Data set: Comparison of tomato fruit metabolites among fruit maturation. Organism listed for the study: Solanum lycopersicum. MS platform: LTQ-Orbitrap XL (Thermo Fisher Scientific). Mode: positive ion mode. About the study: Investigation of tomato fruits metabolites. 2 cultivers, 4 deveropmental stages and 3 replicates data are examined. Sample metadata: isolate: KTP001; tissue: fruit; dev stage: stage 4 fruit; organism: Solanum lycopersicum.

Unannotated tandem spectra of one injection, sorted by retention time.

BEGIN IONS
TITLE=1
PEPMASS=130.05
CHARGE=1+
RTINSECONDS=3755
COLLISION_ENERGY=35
129.86 999
83.76 274
END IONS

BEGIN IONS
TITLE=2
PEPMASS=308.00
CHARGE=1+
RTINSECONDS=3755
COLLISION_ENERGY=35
307.94 999
279.87 826
243.88 443
265.81 382
201.91 133
290.04 77
244.95 51
208.98 50
174.89 28
208.01 24
291.06 19
END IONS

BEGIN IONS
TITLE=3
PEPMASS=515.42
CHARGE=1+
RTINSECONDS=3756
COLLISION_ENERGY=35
497.32 999
159.90 610
498.35 208
176.91 169
480.34 44
479.39 22
END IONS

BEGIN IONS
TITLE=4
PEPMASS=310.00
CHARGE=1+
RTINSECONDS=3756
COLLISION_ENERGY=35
309.89 999
281.84 817
267.82 363
245.95 295
243.93 140
292.05 106
203.89 81
201.92 41
245.24 32
207.97 31
247.04 30
210.99 21
209.04 20
113.86 18
END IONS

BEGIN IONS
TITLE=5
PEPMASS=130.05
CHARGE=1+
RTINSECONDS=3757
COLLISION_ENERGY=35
129.81 999
83.79 262
101.95 6
END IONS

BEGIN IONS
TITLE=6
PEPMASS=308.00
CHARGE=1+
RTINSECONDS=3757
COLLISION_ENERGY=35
307.94 999
279.92 733
243.95 417
265.93 317
201.87 121
244.94 60
290.20 42
208.00 33
209.00 32
174.77 31
280.97 19
179.96 15
END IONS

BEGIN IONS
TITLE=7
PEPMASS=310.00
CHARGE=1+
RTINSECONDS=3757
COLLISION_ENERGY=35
309.89 999
281.85 877
267.78 370
245.96 262
243.96 141
292.01 128
203.81 66
201.94 27
245.00 25
247.02 22
208.94 22
208.00 19
END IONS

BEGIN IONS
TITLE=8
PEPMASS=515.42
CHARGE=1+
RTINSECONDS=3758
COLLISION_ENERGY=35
497.31 999
159.90 626
498.39 260
176.95 198
480.36 53
479.59 20
END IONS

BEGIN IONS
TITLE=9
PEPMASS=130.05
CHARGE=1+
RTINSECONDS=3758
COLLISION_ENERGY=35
129.85 999
83.78 284
101.96 8
END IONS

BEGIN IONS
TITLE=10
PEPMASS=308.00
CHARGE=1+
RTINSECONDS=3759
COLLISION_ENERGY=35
307.87 999
279.91 832
243.96 433
265.83 351
201.81 100
244.98 83
289.98 77
209.03 44
207.95 28
174.82 24
280.96 23
179.88 21
END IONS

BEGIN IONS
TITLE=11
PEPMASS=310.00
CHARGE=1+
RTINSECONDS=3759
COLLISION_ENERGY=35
309.92 999
281.86 825
267.88 330
245.95 317
243.99 150
291.99 141
203.80 60
246.94 38
207.96 30
201.92 30
245.01 22
209.05 20
END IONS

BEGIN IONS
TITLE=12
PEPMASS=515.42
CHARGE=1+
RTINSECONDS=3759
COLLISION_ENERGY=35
497.32 999
159.96 605
498.40 236
176.95 183
480.37 53
479.46 23
END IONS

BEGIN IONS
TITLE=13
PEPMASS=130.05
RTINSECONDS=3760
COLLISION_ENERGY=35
129.78 999
83.81 275
101.87 6
END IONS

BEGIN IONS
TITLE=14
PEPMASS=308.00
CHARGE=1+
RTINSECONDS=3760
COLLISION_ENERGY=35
307.92 999
279.94 850
243.95 448
265.88 373
201.95 114
244.95 65
290.08 60
207.88 40
208.90 32
174.82 26
280.92 18
END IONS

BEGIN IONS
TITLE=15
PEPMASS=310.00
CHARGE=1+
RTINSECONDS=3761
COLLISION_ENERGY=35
309.89 999
281.91 832
267.88 396
245.97 277
243.91 151
291.97 109
203.80 90
247.00 43
201.85 43
245.24 42
209.04 31
113.89 17
END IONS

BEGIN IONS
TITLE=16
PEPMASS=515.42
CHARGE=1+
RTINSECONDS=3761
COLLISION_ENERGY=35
497.35 999
159.90 582
498.30 222
177.04 193
480.49 48
479.54 26
END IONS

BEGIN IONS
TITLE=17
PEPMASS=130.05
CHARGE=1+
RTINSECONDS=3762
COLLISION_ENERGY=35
129.85 999
83.82 278
END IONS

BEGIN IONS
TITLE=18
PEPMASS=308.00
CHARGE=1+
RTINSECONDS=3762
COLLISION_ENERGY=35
307.91 999
279.88 767
243.90 493
265.81 343
201.94 111
290.11 76
245.05 58
207.95 36
208.96 34
174.84 33
280.90 28
179.73 19
END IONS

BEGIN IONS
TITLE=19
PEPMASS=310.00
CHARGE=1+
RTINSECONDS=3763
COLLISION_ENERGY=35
309.84 999
281.92 848
267.85 377
245.93 283
291.99 169
243.93 161
203.82 88
245.24 61
201.81 49
246.98 33
209.05 29
207.94 25
274.12 19
END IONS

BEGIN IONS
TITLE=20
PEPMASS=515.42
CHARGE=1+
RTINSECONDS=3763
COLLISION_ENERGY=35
497.28 999
159.89 684
498.45 247
176.95 196
480.33 44
479.53 28
END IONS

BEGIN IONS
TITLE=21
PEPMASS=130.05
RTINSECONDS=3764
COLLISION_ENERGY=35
129.86 999
83.88 250
101.89 5
END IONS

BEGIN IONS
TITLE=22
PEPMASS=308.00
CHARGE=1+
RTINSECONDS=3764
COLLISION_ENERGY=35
307.90 999
279.94 784
243.93 408
265.86 326
201.88 91
290.07 61
244.99 57
208.94 41
174.83 31
208.00 29
END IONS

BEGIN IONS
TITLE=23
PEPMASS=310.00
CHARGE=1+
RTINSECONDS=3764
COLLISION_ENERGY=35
309.88 999
281.93 817
267.86 379
245.95 299
243.94 172
292.01 119
203.85 78
201.92 52
208.95 27
246.91 24
207.87 19
245.03 19
179.89 18
END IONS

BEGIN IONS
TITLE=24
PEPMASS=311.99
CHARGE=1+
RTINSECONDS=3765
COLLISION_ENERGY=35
283.93 999
312.02 923
269.70 316
245.94 291
294.03 209
247.92 154
203.85 82
294.90 58
270.85 54
113.92 44
247.01 42
205.86 38
211.15 36
266.00 28
252.15 26
150.95 23
227.00 21
238.04 21
END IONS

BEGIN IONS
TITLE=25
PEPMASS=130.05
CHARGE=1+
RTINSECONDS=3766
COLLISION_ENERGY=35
129.81 999
83.82 253
101.94 6
111.96 5
END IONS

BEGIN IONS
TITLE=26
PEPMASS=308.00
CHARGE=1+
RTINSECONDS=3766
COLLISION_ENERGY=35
307.89 999
279.87 831
243.82 452
265.80 350
201.86 135
290.10 74
244.93 70
207.91 50
209.03 45
280.91 21
174.91 20
291.06 17
END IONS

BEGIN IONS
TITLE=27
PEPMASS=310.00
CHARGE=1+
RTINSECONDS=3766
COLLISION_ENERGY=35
309.92 999
281.95 804
267.87 391
245.94 297
243.92 148
291.95 119
203.86 66
246.95 46
201.91 41
177.04 18
208.19 17
END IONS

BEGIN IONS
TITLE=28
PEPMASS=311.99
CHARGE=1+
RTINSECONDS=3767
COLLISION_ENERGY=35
312.02 999
283.93 969
269.83 385
245.88 235
293.92 176
247.88 120
203.97 68
205.90 62
295.10 62
113.94 48
246.96 45
266.97 41
254.01 38
271.00 37
210.02 31
276.12 28
210.96 26
176.91 25
208.09 22
281.11 20
END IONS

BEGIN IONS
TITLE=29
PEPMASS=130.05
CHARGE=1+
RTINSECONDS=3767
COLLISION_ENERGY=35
129.83 999
83.81 276
END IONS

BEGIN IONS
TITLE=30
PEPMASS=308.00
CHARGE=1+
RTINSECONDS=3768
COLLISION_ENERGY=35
307.89 999
279.92 788
243.90 426
265.86 343
201.93 107
290.07 91
244.95 58
209.04 44
207.83 31
281.01 26
291.10 21
174.91 16
END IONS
